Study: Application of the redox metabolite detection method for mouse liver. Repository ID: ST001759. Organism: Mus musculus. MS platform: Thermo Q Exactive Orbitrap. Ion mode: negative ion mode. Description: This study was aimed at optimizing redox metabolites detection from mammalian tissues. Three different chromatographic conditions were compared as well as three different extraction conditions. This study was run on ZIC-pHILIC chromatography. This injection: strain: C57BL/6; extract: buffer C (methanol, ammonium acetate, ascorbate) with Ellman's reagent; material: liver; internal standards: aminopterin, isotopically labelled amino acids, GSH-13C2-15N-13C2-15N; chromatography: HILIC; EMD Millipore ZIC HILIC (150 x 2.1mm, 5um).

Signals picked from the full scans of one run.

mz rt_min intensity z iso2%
647.067 10.12 2.0e5 1 6
533.066 10.13 2.8e5 1 -
345.011 10.13 1.8e5 - -
111.020 10.13 1.1e5 - -
402.061 10.13 7.9e4 - -
130.999 10.13 5.6e4 - -
88.012 10.13 5.0e4 - -
537.038 10.13 4.7e4 - -
323.009 10.13 4.1e4 - -
429.031 10.13 4.1e4 - -
126.020 10.13 3.7e4 - -
323.013 10.13 3.7e4 - -
563.070 10.13 3.3e4 - -
260.993 10.15 3.2e5 - -
564.964 10.15 2.8e5 1 -
276.987 10.15 1.9e5 - -
426.937 10.15 1.8e5 - -
321.985 10.15 1.7e5 - -
586.993 10.15 1.7e5 - -
350.976 10.15 1.4e5 - -
229.986 10.15 1.2e5 - -
493.027 10.15 1.1e5 1 -
494.047 10.15 4.2e4 - -
790.942 10.17 4.5e5 1 -
286.060 10.17 1.9e5 - -
203.067 10.17 1.8e5 - -
375.038 10.17 1.7e5 - -
265.148 10.17 1.6e5 - -
332.063 10.17 1.6e5 - -
570.998 10.17 1.2e5 - -
185.057 10.17 1.1e5 - -
158.127 10.17 1.0e5 - -
335.017 10.17 9.4e4 - -
499.061 10.17 5.6e4 - -
123.902 10.17 4.2e4 - -
221.067 10.17 4.0e4 - -
114.056 10.17 3.9e4 - -
459.328 10.17 3.4e4 - -
274.104 10.17 3.2e4 - -
166.051 10.17 3.2e4 - -
487.100 10.19 4.6e5 1 -
428.027 10.19 2.5e5 - -
628.059 10.19 1.5e5 1 -
357.104 10.19 1.5e5 - -
443.014 10.19 4.3e4 - -
401.058 10.21 4.5e5 - -
383.047 10.21 4.4e5 1 4
168.991 10.21 3.4e5 - -
85.030 10.21 2.8e5 - -
419.069 10.21 1.9e5 - -
379.029 10.21 1.5e5 - -
407.028 10.21 1.1e5 - -
425.039 10.21 8.2e4 - -
164.057 10.21 6.5e4 - -
425.003 10.21 5.7e4 - -
406.032 10.21 4.6e4 - -
217.016 10.21 4.0e4 - -
127.999 10.21 3.6e4 - -
112.040 10.21 3.6e4 - -
114.020 10.21 3.2e4 - -
377.014 10.21 3.2e4 - -
613.143 10.23 3.3e4 1 -
257.982 10.24 3.9e5 - -
364.991 10.24 3.2e5 - -
163.025 10.24 2.3e5 - -
207.015 10.24 1.9e5 - -
258.038 10.24 1.2e5 - -
586.993 10.24 1.1e5 - -
174.052 10.24 8.3e4 - -
423.040 10.24 7.1e4 1 -
308.981 10.24 6.0e4 - -
213.002 10.24 5.3e4 - -
273.038 10.24 4.4e4 - -
143.035 10.24 3.9e4 - -
371.066 10.24 3.4e4 - -
198.054 10.24 3.3e4 - -
246.977 10.26 3.3e4 - -
152.981 10.28 1.8e5 - -
75.009 10.28 1.7e5 - -
294.994 10.28 7.9e4 - -
343.029 10.28 6.3e4 - -
281.028 10.28 4.0e4 - -
351.098 10.28 3.7e4 - -
405.029 10.32 8.7e4 - -
192.973 10.32 5.6e4 - -
171.041 10.32 4.2e4 - -
153.092 10.32 3.3e4 - -
385.063 10.34 1.6e5 1 -
426.938 10.35 2.1e5 - -
566.980 10.35 1.9e5 1 -
260.993 10.35 1.6e5 - -
276.987 10.35 1.6e5 - -
586.993 10.35 1.5e5 1 -
570.998 10.35 1.4e5 - -
321.985 10.35 1.1e5 - -
350.976 10.35 1.0e5 - -
375.038 10.35 9.2e4 - -
504.059 10.35 8.3e4 - -
416.948 10.35 7.8e4 - -
332.063 10.35 7.0e4 - -
362.994 10.35 5.7e4 - -
154.948 10.35 5.2e4 - -
219.969 10.35 4.7e4 - -
197.995 10.35 4.6e4 - -
286.060 10.35 4.4e4 - -
382.551 10.35 4.4e4 - -
190.036 10.35 4.4e4 - -
252.994 10.35 4.2e4 - -
531.944 10.35 4.1e4 - -
232.925 10.35 3.9e4 - -
197.979 10.35 3.9e4 - -
149.097 10.35 3.9e4 - -
229.959 10.35 3.8e4 - -
146.046 10.35 3.5e4 - -
340.125 10.35 3.4e4 - -
561.050 10.35 3.3e4 - -
88.988 10.35 3.2e4 - -
539.067 10.39 6.3e4 1 -
136.040 10.39 6.2e4 - -
391.004 10.39 5.0e4 - -
390.982 10.39 4.7e4 - -
222.915 10.39 4.2e4 - -
233.078 10.39 3.4e4 - -
96.009 10.39 3.2e4 - -
127.040 10.39 3.2e4 - -
231.028 10.41 5.3e4 - -
275.125 10.43 3.0e5 1 -
369.022 10.43 2.3e5 1 -
173.016 10.43 2.0e5 2 -
78.959 10.43 1.0e5 - -
267.073 10.43 9.6e4 - -
156.943 10.43 7.8e4 - -
103.004 10.43 6.3e4 - -
239.034 10.43 4.3e4 - -
140.978 10.43 4.0e4 - -
260.089 10.43 3.9e4 - -
198.954 10.43 3.9e4 - -
105.936 10.43 3.5e4 - -
94.993 10.43 3.4e4 - -
122.968 10.43 3.3e4 - -
117.056 10.43 3.3e4 - -
115.076 10.46 3.9e5 1 -
154.996 10.46 3.9e4 - -
236.988 10.50 7.1e4 - -
337.078 10.50 6.4e4 - -
133.008 10.50 5.1e4 - -
467.000 10.50 3.8e4 - -
213.143 10.50 3.4e4 - -
332.063 10.52 1.6e5 - -
426.937 10.52 7.4e4 - -
260.993 10.52 5.8e4 - -
105.019 10.53 4.5e5 - -
312.994 10.53 8.4e4 - -
566.980 10.53 8.0e4 - -
177.004 10.53 7.3e4 - -
393.049 10.53 6.7e4 - -
259.971 10.53 6.1e4 - -
323.049 10.53 5.2e4 - -
276.987 10.53 4.8e4 - -
350.042 10.53 3.2e4 - -
333.027 10.55 1.2e5 1 -
445.017 10.55 8.0e4 - -
395.064 10.55 3.7e4 - -
257.982 10.57 3.7e5 - -
503.055 10.57 3.0e5 - -
317.033 10.57 1.6e5 - -
396.971 10.57 1.2e5 - -
304.061 10.57 1.1e5 - -
286.060 10.57 1.1e5 - -
335.043 10.57 1.1e5 1 -
259.984 10.57 1.0e5 - -
335.017 10.57 9.7e4 - -
307.989 10.57 8.5e4 1 -
133.010 10.57 7.9e4 - -
172.143 10.57 7.0e4 - -
391.033 10.57 7.0e4 - -
357.948 10.57 5.1e4 - -
473.081 10.57 4.7e4 - -
326.989 10.57 4.6e4 - -
252.973 10.57 4.4e4 - -
113.061 10.57 4.0e4 - -
321.001 10.57 3.9e4 - -
99.045 10.57 3.6e4 - -
332.031 10.57 3.2e4 - -
322.045 10.59 4.4e5 - -
237.989 10.59 1.0e5 - -
314.906 10.61 4.1e5 - -
292.923 10.61 1.8e5 - -
254.913 10.61 1.7e5 - -
334.880 10.61 1.2e5 - -
420.022 10.61 9.2e4 - -
274.025 10.61 7.4e4 - -
236.903 10.61 7.2e4 - -
512.823 10.61 5.8e4 - -
291.012 10.61 5.2e4 - -
356.092 10.61 5.1e4 - -
288.997 10.61 5.0e4 - -
185.118 10.61 4.4e4 - -
91.040 10.61 4.4e4 - -
319.012 10.61 4.0e4 - -
